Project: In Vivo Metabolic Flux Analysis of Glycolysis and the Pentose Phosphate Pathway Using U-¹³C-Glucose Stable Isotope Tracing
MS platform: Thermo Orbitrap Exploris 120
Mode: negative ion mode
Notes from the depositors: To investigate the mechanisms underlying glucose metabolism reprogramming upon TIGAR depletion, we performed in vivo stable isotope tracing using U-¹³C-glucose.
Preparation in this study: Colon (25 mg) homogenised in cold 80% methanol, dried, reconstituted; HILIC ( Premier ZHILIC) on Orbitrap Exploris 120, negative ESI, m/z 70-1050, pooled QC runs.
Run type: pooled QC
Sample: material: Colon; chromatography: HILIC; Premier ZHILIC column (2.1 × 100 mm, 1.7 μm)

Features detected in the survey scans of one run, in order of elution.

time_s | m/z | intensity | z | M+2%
323 | 553.1088 | 2.4e4 | - | -
324 | 412.0314 | 1.6e5 | 1 | -
324 | 869.2134 | 2.6e4 | 1 | -
324 | 410.0158 | 2.1e4 | - | -
324 | 480.1829 | 1.7e5 | 1 | -
324 | 1012.4209 | 1.1e5 | 1 | 16
324 | 500.0720 | 9.7e4 | 1 | -
324 | 396.1142 | 4.5e4 | - | -
324 | 522.0541 | 3.4e4 | - | -
324 | 516.0461 | 2.8e4 | - | -
324 | 445.9808 | 2.4e4 | - | -
325 | 580.0458 | 1.9e5 | - | -
325 | 731.0091 | 1.9e5 | - | -
325 | 495.0425 | 1.3e5 | - | -
325 | 774.0400 | 1.1e5 | - | -
325 | 790.0153 | 9.7e4 | - | -
325 | 946.0559 | 9.7e4 | - | -
325 | 962.0261 | 9.3e4 | - | -
325 | 652.1973 | 9.1e4 | - | -
325 | 422.9537 | 8.1e4 | 1 | -
325 | 1032.0175 | 7.3e4 | - | -
325 | 521.9836 | 3.3e4 | - | -
325 | 768.0322 | 2.4e5 | - | -
325 | 401.0258 | 2.3e5 | - | -
325 | 424.9709 | 2.3e5 | - | -
325 | 994.0672 | 2.1e5 | - | -
325 | 391.0320 | 1.9e5 | - | -
325 | 502.9110 | 1.9e5 | - | -
325 | 452.0333 | 1.1e5 | - | -
325 | 596.0217 | 1.1e5 | - | -
325 | 438.9817 | 9.5e4 | - | -
325 | 795.1943 | 8.7e4 | - | -
325 | 834.1156 | 8.6e4 | - | -
326 | 988.0521 | 1.5e5 | - | -
326 | 1030.0873 | 1.2e5 | - | -
326 | 459.0307 | 1.2e5 | - | -
326 | 441.0682 | 1.0e5 | - | -
326 | 880.0558 | 8.5e4 | - | -
326 | 896.0315 | 6.7e4 | - | -
326 | 604.0568 | 2.2e5 | - | -
326 | 874.0474 | 1.9e5 | - | -
326 | 399.0091 | 1.0e5 | - | -
326 | 474.0107 | 7.9e4 | - | -
326 | 409.0423 | 2.1e5 | 1 | -
326 | 906.1106 | 2.0e5 | - | -
326 | 494.0473 | 1.9e5 | - | -
326 | 704.0054 | 1.3e5 | - | -
326 | 814.0262 | 1.3e5 | - | -
326 | 557.0089 | 7.1e4 | - | -
326 | 500.8965 | 7.0e4 | - | -
327 | 541.0340 | 1.9e5 | - | -
327 | 836.0039 | 6.7e4 | - | -
327 | 1014.0555 | 2.8e5 | - | -
327 | 398.9549 | 2.6e5 | - | -
327 | 998.0842 | 2.5e5 | - | -
327 | 544.0379 | 1.9e5 | - | -
327 | 889.0778 | 1.6e5 | - | -
327 | 865.0846 | 1.3e5 | - | -
327 | 820.0349 | 1.0e5 | - | -
327 | 905.0505 | 1.0e5 | - | -
327 | 686.1417 | 9.7e4 | - | -
327 | 726.0289 | 8.7e4 | - | -
327 | 524.9421 | 7.6e4 | - | -
327 | 666.0119 | 7.4e4 | - | -
328 | 887.0644 | 2.0e5 | - | -
328 | 422.9001 | 1.2e5 | - | -
328 | 925.0201 | 1.1e5 | - | -
328 | 577.0033 | 8.3e4 | - | -
328 | 709.0151 | 7.3e4 | - | -
328 | 650.0354 | 6.9e4 | - | -
328 | 497.0468 | 6.7e4 | - | -
328 | 549.0524 | 6.5e4 | - | -
328 | 810.0701 | 6.0e4 | - | -
328 | 444.9702 | 5.7e4 | - | -
328 | 400.9570 | 4.8e4 | - | -
328 | 588.0079 | 1.9e5 | 1 | -
328 | 804.0630 | 1.8e5 | - | -
328 | 746.2828 | 1.7e5 | 1 | -
328 | 554.9917 | 1.2e5 | - | -
328 | 654.1237 | 1.2e5 | - | -
328 | 739.0492 | 1.2e5 | - | -
328 | 996.1414 | 1.1e5 | 1 | -
328 | 530.0128 | 1.1e5 | - | -
328 | 755.0225 | 1.0e5 | - | -
328 | 451.0247 | 1.0e5 | - | -
328 | 914.0728 | 9.9e4 | - | -
328 | 477.9509 | 9.5e4 | - | -
328 | 566.0258 | 9.4e4 | - | -
328 | 909.0462 | 9.0e4 | - | -
328 | 445.0068 | 8.7e4 | - | -
328 | 603.9822 | 8.0e4 | - | -
328 | 561.0003 | 6.9e4 | - | -
328 | 407.0062 | 5.3e4 | - | -
328 | 488.9801 | 4.9e4 | - | -
328 | 506.0361 | 4.7e4 | - | -
328 | 840.0762 | 4.5e4 | - | -
328 | 806.0645 | 3.7e4 | - | -
328 | 476.0743 | 3.7e4 | - | -
328 | 522.0103 | 3.3e4 | - | -
329 | 601.1050 | 2.3e5 | 1 | -
